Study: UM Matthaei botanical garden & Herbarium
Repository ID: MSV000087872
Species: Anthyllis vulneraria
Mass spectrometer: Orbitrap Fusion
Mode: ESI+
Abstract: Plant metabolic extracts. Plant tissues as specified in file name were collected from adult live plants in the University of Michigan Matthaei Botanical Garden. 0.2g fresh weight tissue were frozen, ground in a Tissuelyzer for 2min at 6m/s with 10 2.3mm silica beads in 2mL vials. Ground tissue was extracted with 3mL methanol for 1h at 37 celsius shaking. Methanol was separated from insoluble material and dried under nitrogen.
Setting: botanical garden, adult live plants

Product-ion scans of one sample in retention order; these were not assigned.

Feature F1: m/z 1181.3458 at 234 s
177.0546 ... 0.452, 303.0497 ... 1.000, 465.1032 ... 0.458

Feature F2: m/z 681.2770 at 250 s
140.0706 ... 0.049, 204.0657 ... 0.047, 206.0813 ... 0.054, 285.1239 ... 0.067, 301.1182 ... 0.387,
303.1339 ... 0.140, 313.1186 ... 0.066, 319.0914 ... 0.054, 319.1288 ... 1.000, 329.1122 ... 0.107,
337.1400 ... 0.169

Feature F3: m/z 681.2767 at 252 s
142.0866 ... 0.061, 204.0654 ... 0.047, 206.0807 ... 0.045, 285.1226 ... 0.234, 301.1183 ... 0.367,
303.1337 ... 0.301, 319.1289 ... 1.000, 329.1130 ... 0.257, 337.1385 ... 0.185, 431.1449 ... 0.041,
571.2214 ... 0.080, 589.2283 ... 0.070, 631.2390 ... 0.061, 674.2144 ... 0.043

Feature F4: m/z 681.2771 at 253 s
120.1439 ... 0.057, 140.0697 ... 0.061, 217.9577 ... 0.057, 285.1232 ... 0.277, 301.1185 ... 0.417,
303.1337 ... 0.341, 319.1289 ... 1.000, 329.1119 ... 0.304, 337.1385 ... 0.158, 393.0254 ... 0.058,
430.1353 ... 0.062, 431.1468 ... 0.077, 432.1548 ... 0.064, 467.3082 ... 0.062, 482.3790 ... 0.058,
571.2199 ... 0.126, 589.2241 ... 0.103, 658.1863 ... 0.062

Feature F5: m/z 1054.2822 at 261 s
145.0286 ... 0.042, 177.0546 ... 0.466, 268.0813 ... 0.388, 287.0548 ... 1.000, 554.1294 ... 0.648

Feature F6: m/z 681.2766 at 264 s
142.0863 ... 0.178, 188.0347 ... 0.073, 194.0816 ... 0.083, 261.1234 ... 0.089, 285.1237 ... 0.517,
287.0552 ... 0.093, 301.0706 ... 0.085, 301.1183 ... 0.225, 303.1338 ... 0.833, 305.1137 ... 0.075,
319.1288 ... 1.000, 329.1131 ... 0.632, 337.1396 ... 0.247, 347.1251 ... 0.073, 431.1495 ... 0.133,
571.2183 ... 0.315, 589.2261 ... 0.134, 631.2391 ... 0.116

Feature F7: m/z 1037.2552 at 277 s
109.0286 ... 0.051, 127.0393 ... 0.174, 145.0496 ... 0.051, 187.0607 ... 0.046, 271.0816 ... 0.052,
287.0550 ... 1.000, 301.0701 ... 0.176, 329.0663 ... 0.062, 449.1085 ... 0.046

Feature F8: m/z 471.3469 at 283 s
95.0859 ... 0.182, 109.1014 ... 0.159, 121.1016 ... 0.166, 145.1014 ... 0.208, 147.1166 ... 0.176,
173.1321 ... 0.161, 175.1479 ... 0.163, 177.0550 ... 0.167, 199.1480 ... 0.179, 205.1583 ... 0.138,
217.1583 ... 0.145, 405.3143 ... 0.214, 417.3149 ... 0.150, 423.3269 ... 0.378, 435.3263 ... 0.421,
441.3353 ... 0.238, 453.3373 ... 0.470, 471.3521 ... 1.000

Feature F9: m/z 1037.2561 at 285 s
109.0287 ... 0.064, 127.0391 ... 0.192, 145.0497 ... 0.058, 187.0592 ... 0.056, 271.0805 ... 0.078,
287.0547 ... 1.000, 301.0706 ... 0.199, 329.0665 ... 0.097, 395.0776 ... 0.055

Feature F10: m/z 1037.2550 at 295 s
109.0288 ... 0.061, 127.0390 ... 0.163, 145.0492 ... 0.057, 187.0602 ... 0.043, 271.0819 ... 0.075,
287.0547 ... 1.000, 301.0703 ... 0.197, 329.0656 ... 0.052

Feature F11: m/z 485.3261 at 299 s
107.0858 ... 0.171, 121.1012 ... 0.196, 125.0960 ... 0.183, 133.1012 ... 0.166, 159.1168 ... 0.178,
161.1322 ... 0.271, 173.1323 ... 0.208, 175.1480 ... 0.188, 187.1481 ... 0.197, 207.1376 ... 0.224,
211.1476 ... 0.173, 275.1647 ... 0.238, 391.3010 ... 0.314, 403.3006 ... 0.209, 421.3098 ... 0.251,
437.3040 ... 0.646, 449.3058 ... 0.860, 467.3166 ... 1.000

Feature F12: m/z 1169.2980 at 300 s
109.0286 ... 0.045, 127.0391 ... 0.164, 145.0495 ... 0.059, 187.0601 ... 0.042, 271.0811 ... 0.082,
287.0547 ... 1.000, 301.0702 ... 0.131, 329.0651 ... 0.070, 737.1920 ... 0.040

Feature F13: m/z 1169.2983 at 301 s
85.0289 ... 0.042, 109.0287 ... 0.055, 127.0389 ... 0.173, 145.0494 ... 0.056, 271.0808 ... 0.065,
287.0547 ... 1.000, 301.0705 ... 0.179, 329.0660 ... 0.073, 737.1900 ... 0.047

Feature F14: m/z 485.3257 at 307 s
81.0705 ... 0.158, 95.0858 ... 0.200, 107.0858 ... 0.204, 109.1014 ... 0.194, 161.1326 ... 0.219,
175.1481 ... 0.210, 187.1483 ... 0.169, 239.1782 ... 0.152, 275.1643 ... 0.273, 299.2014 ... 0.159,
301.1798 ... 0.168, 391.2991 ... 0.192, 419.2952 ... 0.255, 421.3134 ... 0.191, 437.3058 ... 0.710,
449.3055 ... 0.760, 467.3180 ... 0.862, 485.3321 ... 1.000

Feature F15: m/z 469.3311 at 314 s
81.0706 ... 0.093, 95.0860 ... 0.106, 107.0860 ... 0.090, 109.1015 ... 0.089, 111.0809 ... 0.141,
147.1167 ... 0.134, 159.1169 ... 0.088, 173.1327 ... 0.102, 187.1480 ... 0.111, 205.1588 ... 0.158,
217.1586 ... 0.107, 229.1584 ... 0.088, 281.1900 ... 0.088, 421.3092 ... 0.138, 433.3103 ... 0.665,
439.3238 ... 0.181, 451.3227 ... 0.331, 469.3357 ... 1.000

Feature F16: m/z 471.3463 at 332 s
95.0861 ... 0.151, 147.1167 ... 0.168, 161.1327 ... 0.116, 175.1489 ... 0.120, 187.1478 ... 0.212,
189.1638 ... 0.274, 199.1481 ... 0.129, 201.1637 ... 0.135, 205.1586 ... 0.172, 217.1589 ... 0.240,
219.1739 ... 0.116, 235.1692 ... 0.417, 405.3157 ... 0.185, 417.3151 ... 0.173, 423.3288 ... 0.307,
435.3272 ... 0.383, 453.3378 ... 0.468, 471.3533 ... 1.000

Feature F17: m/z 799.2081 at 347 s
177.0546 ... 0.176, 260.0679 ... 0.143, 285.0756 ... 1.000, 353.0860 ... 0.074

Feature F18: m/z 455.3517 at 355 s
95.0860 ... 0.146, 109.1015 ... 0.134, 111.0807 ... 0.097, 149.1325 ... 0.152, 161.1326 ... 0.094,
175.1484 ... 0.133, 187.1481 ... 0.174, 189.1636 ... 0.121, 193.1591 ... 0.105, 201.1644 ... 0.112,
205.1586 ... 0.096, 231.1743 ... 0.097, 253.1946 ... 0.161, 407.3309 ... 0.198, 419.3319 ... 0.207,
425.3441 ... 0.141, 437.3435 ... 0.375, 455.3560 ... 1.000

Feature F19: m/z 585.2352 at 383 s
272.1153 ... 0.048, 285.1233 ... 0.232, 301.1180 ... 0.122, 303.1339 ... 0.194, 327.0975 ... 1.000,
585.2332 ... 0.386

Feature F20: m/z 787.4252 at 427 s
59.9504 ... 0.044, 73.9755 ... 0.049, 184.0734 ... 0.733, 185.0768 ... 0.123, 230.0857 ... 0.053,
336.7462 ... 0.185, 336.7827 ... 0.089, 370.7140 ... 0.053, 787.4224 ... 1.000

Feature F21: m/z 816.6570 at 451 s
60.0452 ... 0.204, 184.0732 ... 1.000, 262.2526 ... 0.196, 263.2366 ... 0.050, 280.2631 ... 0.199,
298.2732 ... 0.082, 356.3526 ... 0.058, 618.5828 ... 0.101, 636.5920 ... 0.585, 654.6025 ... 0.155

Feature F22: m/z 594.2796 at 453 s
184.0732 ... 0.020, 512.9492 ... 0.422, 534.2578 ... 0.225, 594.2787 ... 1.000

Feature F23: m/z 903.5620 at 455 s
503.2426 ... 0.049, 537.2495 ... 0.139, 538.2567 ... 0.124, 547.2339 ... 0.093, 564.2324 ... 0.044,
565.2443 ... 0.186, 575.2277 ... 0.039, 581.2770 ... 0.067, 591.2593 ... 0.043, 593.2400 ... 0.042,
606.2453 ... 0.090, 607.2545 ... 0.377, 623.2478 ... 0.042, 624.2554 ... 0.194, 625.2649 ... 0.781,
885.5488 ... 0.292, 903.5543 ... 1.000

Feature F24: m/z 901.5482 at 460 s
545.2180 ... 0.076, 547.2338 ... 0.042, 563.2287 ... 0.386, 573.2121 ... 0.055, 591.2244 ... 0.042,
605.2393 ... 0.278, 607.2573 ... 0.051, 622.2414 ... 0.173, 623.2499 ... 1.000, 883.5403 ... 0.074,
901.5390 ... 0.656

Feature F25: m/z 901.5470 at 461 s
545.2186 ... 0.082, 547.2347 ... 0.042, 563.2284 ... 0.385, 573.2114 ... 0.045, 591.2222 ... 0.043,
605.2392 ... 0.290, 607.2564 ... 0.048, 622.2414 ... 0.155, 623.2496 ... 1.000, 873.5501 ... 0.048,
883.5292 ... 0.070, 901.5389 ... 0.654

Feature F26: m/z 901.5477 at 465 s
545.2189 ... 0.078, 547.2346 ... 0.045, 563.2285 ... 0.361, 573.2137 ... 0.046, 591.2213 ... 0.062,
605.2393 ... 0.291, 607.2561 ... 0.049, 622.2414 ... 0.160, 623.2496 ... 1.000, 873.5504 ... 0.055,
883.5368 ... 0.064, 901.5411 ... 0.666

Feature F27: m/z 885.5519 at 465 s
547.2337 ... 0.629, 579.2600 ... 0.064, 606.2469 ... 0.192, 607.2546 ... 1.000, 857.5555 ... 0.090,
885.5478 ... 0.805

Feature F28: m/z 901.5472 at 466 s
545.2184 ... 0.087, 563.2288 ... 0.374, 573.2128 ... 0.053, 591.2218 ... 0.061, 605.2391 ... 0.270,
607.2558 ... 0.045, 622.2417 ... 0.153, 623.2496 ... 1.000, 873.5468 ... 0.053, 883.5330 ... 0.065,
901.5410 ... 0.635

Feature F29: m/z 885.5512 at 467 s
547.2338 ... 0.622, 579.2597 ... 0.049, 606.2466 ... 0.203, 607.2547 ... 1.000, 857.5583 ... 0.089,
885.5463 ... 0.822

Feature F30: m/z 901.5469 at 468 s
545.2184 ... 0.092, 547.2325 ... 0.042, 563.2288 ... 0.386, 573.2116 ... 0.058, 591.2213 ... 0.062,
605.2393 ... 0.297, 607.2552 ... 0.049, 622.2418 ... 0.178, 623.2498 ... 1.000, 873.5510 ... 0.043,
883.5334 ... 0.079, 901.5405 ... 0.702

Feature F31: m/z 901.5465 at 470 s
545.2181 ... 0.091, 563.2283 ... 0.384, 573.2130 ... 0.058, 591.2202 ... 0.053, 605.2392 ... 0.309,
607.2536 ... 0.054, 622.2413 ... 0.158, 623.2494 ... 1.000, 873.5502 ... 0.045, 883.5359 ... 0.069,
901.5416 ... 0.679

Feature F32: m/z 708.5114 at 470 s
184.0735 ... 0.048, 439.2026 ... 0.097, 495.2656 ... 0.924, 551.3283 ... 1.000, 607.3906 ... 0.831,
663.4529 ... 0.650

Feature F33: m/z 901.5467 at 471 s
545.2180 ... 0.082, 547.2337 ... 0.046, 563.2284 ... 0.359, 573.2125 ... 0.049, 591.2216 ... 0.048,
605.2391 ... 0.276, 607.2552 ... 0.045, 622.2411 ... 0.166, 623.2493 ... 1.000, 873.5489 ... 0.052,
883.5365 ... 0.071, 901.5416 ... 0.693

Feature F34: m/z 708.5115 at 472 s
439.2026 ... 0.111, 495.2656 ... 0.873, 551.3283 ... 1.000, 607.3908 ... 0.894, 663.4537 ... 0.548

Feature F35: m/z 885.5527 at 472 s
547.2337 ... 0.664, 579.2602 ... 0.067, 606.2467 ... 0.193, 607.2546 ... 1.000, 857.5561 ... 0.086,
885.5476 ... 0.778

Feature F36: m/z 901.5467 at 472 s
545.2188 ... 0.088, 563.2286 ... 0.368, 573.2123 ... 0.052, 591.2208 ... 0.050, 605.2392 ... 0.293,
622.2410 ... 0.163, 623.2495 ... 1.000, 873.5508 ... 0.046, 883.5341 ... 0.068, 901.5421 ... 0.604

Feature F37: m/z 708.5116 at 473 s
439.2033 ... 0.119, 495.2659 ... 0.866, 551.3287 ... 1.000, 607.3911 ... 0.895, 663.4536 ... 0.574

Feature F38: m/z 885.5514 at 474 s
547.2338 ... 0.618, 579.2607 ... 0.070, 606.2469 ... 0.192, 607.2548 ... 1.000, 857.5571 ... 0.086,
885.5475 ... 0.804

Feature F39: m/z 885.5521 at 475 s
547.2338 ... 0.620, 579.2609 ... 0.068, 606.2468 ... 0.194, 607.2547 ... 1.000, 857.5574 ... 0.096,
885.5479 ... 0.799

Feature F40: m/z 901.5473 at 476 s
545.2183 ... 0.091, 547.2336 ... 0.045, 563.2284 ... 0.372, 573.2129 ... 0.052, 591.2209 ... 0.059,
605.2390 ... 0.301, 607.2549 ... 0.054, 622.2412 ... 0.168, 623.2495 ... 1.000, 873.5494 ... 0.047,
883.5392 ... 0.079, 901.5424 ... 0.702

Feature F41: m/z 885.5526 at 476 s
547.2339 ... 0.678, 579.2598 ... 0.066, 606.2469 ... 0.198, 607.2549 ... 1.000, 857.5564 ... 0.090,
885.5483 ... 0.824

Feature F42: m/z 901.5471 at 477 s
545.2182 ... 0.080, 547.2330 ... 0.044, 563.2286 ... 0.353, 573.2121 ... 0.058, 591.2211 ... 0.054,
605.2392 ... 0.295, 607.2546 ... 0.045, 622.2413 ... 0.165, 623.2496 ... 1.000, 873.5538 ... 0.050,
883.5377 ... 0.090, 901.5428 ... 0.725

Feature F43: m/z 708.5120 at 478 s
439.2031 ... 0.092, 495.2661 ... 0.895, 551.3285 ... 1.000, 607.3911 ... 0.942, 663.4536 ... 0.631

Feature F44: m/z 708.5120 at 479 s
439.2030 ... 0.109, 495.2660 ... 0.928, 551.3286 ... 1.000, 607.3911 ... 0.925, 663.4532 ... 0.642

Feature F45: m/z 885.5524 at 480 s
547.2339 ... 0.611, 579.2603 ... 0.064, 606.2466 ... 0.200, 607.2547 ... 1.000, 857.5555 ... 0.082,
885.5483 ... 0.879

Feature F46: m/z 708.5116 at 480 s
439.2029 ... 0.128, 495.2660 ... 0.943, 551.3287 ... 1.000, 607.3911 ... 0.886, 663.4533 ... 0.599

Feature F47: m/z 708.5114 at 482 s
439.2033 ... 0.115, 495.2657 ... 0.851, 551.3285 ... 1.000, 607.3913 ... 0.875, 663.4535 ... 0.593

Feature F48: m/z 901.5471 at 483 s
545.2183 ... 0.079, 547.2340 ... 0.043, 563.2286 ... 0.342, 573.2144 ... 0.058, 591.2207 ... 0.056,
605.2392 ... 0.286, 607.2548 ... 0.052, 622.2410 ... 0.154, 623.2494 ... 1.000, 873.5513 ... 0.050,
883.5334 ... 0.100, 901.5411 ... 0.746

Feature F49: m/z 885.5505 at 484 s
547.2336 ... 0.614, 579.2596 ... 0.065, 606.2469 ... 0.212, 607.2546 ... 0.985, 857.5564 ... 0.086,
885.5479 ... 1.000

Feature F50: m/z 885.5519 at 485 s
547.2338 ... 0.622, 579.2590 ... 0.059, 606.2466 ... 0.212, 607.2547 ... 0.969, 857.5579 ... 0.080,
885.5485 ... 1.000

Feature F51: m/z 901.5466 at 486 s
545.2186 ... 0.087, 547.2350 ... 0.050, 563.2282 ... 0.376, 573.2124 ... 0.055, 591.2197 ... 0.055,
605.2392 ... 0.290, 607.2535 ... 0.043, 622.2408 ... 0.175, 623.2493 ... 1.000, 873.5524 ... 0.047,
883.5343 ... 0.119, 901.5409 ... 0.806

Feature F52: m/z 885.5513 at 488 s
547.2339 ... 0.575, 579.2604 ... 0.057, 606.2467 ... 0.196, 607.2548 ... 0.971, 857.5560 ... 0.069,
885.5479 ... 1.000

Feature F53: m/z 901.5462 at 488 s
545.2194 ... 0.076, 547.2331 ... 0.043, 563.2289 ... 0.341, 573.2128 ... 0.055, 591.2198 ... 0.053,
605.2393 ... 0.284, 607.2558 ... 0.044, 622.2408 ... 0.167, 623.2497 ... 1.000, 873.5519 ... 0.041,
883.5346 ... 0.114, 901.5416 ... 0.794

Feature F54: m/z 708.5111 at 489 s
439.2023 ... 0.130, 495.2657 ... 0.833, 551.3284 ... 1.000, 607.3909 ... 0.851, 663.4534 ... 0.553

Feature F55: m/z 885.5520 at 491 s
547.2339 ... 0.576, 579.2603 ... 0.062, 606.2466 ... 0.201, 607.2547 ... 0.979, 857.5564 ... 0.074,
885.5480 ... 1.000

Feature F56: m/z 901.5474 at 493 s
545.2191 ... 0.082, 547.2342 ... 0.044, 563.2285 ... 0.347, 573.2133 ... 0.062, 591.2215 ... 0.062,
605.2396 ... 0.296, 607.2562 ... 0.057, 622.2416 ... 0.172, 623.2495 ... 1.000, 873.5547 ... 0.045,
883.5350 ... 0.119, 901.5414 ... 0.792

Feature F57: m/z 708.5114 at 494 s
439.2027 ... 0.121, 495.2657 ... 0.919, 551.3284 ... 1.000, 607.3908 ... 0.926, 663.4527 ... 0.656,
708.5176 ... 0.044

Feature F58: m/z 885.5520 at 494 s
547.2338 ... 0.564, 579.2596 ... 0.053, 606.2466 ... 0.199, 607.2547 ... 0.931, 857.5569 ... 0.071,
885.5475 ... 1.000

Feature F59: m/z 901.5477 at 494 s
545.2180 ... 0.074, 547.2332 ... 0.042, 563.2285 ... 0.366, 573.2144 ... 0.050, 591.2209 ... 0.058,
605.2393 ... 0.281, 607.2542 ... 0.058, 622.2406 ... 0.164, 623.2495 ... 1.000, 873.5518 ... 0.043,
883.5348 ... 0.128, 901.5402 ... 0.794

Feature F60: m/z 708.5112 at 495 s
439.2029 ... 0.118, 495.2660 ... 0.939, 551.3285 ... 1.000, 607.3910 ... 0.919, 663.4532 ... 0.617

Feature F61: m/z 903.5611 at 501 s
503.2451 ... 0.150, 521.2595 ... 0.099, 537.2506 ... 0.327, 538.2577 ... 0.340, 547.2343 ... 0.169,
564.2249 ... 0.053, 565.2459 ... 0.368, 581.2776 ... 0.140, 591.2536 ... 0.051, 593.2406 ... 0.062,
597.2620 ... 0.050, 606.2467 ... 0.126, 607.2553 ... 0.508, 624.2555 ... 0.181, 625.2652 ... 1.000,
885.5557 ... 0.175, 903.5518 ... 0.630

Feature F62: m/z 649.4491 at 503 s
59.0499 ... 0.047, 131.1067 ... 0.049, 177.0883 ... 0.986, 193.1198 ... 0.412, 207.0989 ... 0.577,
223.1301 ... 1.000, 253.1407 ... 0.655, 269.1714 ... 0.060, 299.1827 ... 0.083, 369.2241 ... 0.071,
393.2618 ... 0.058
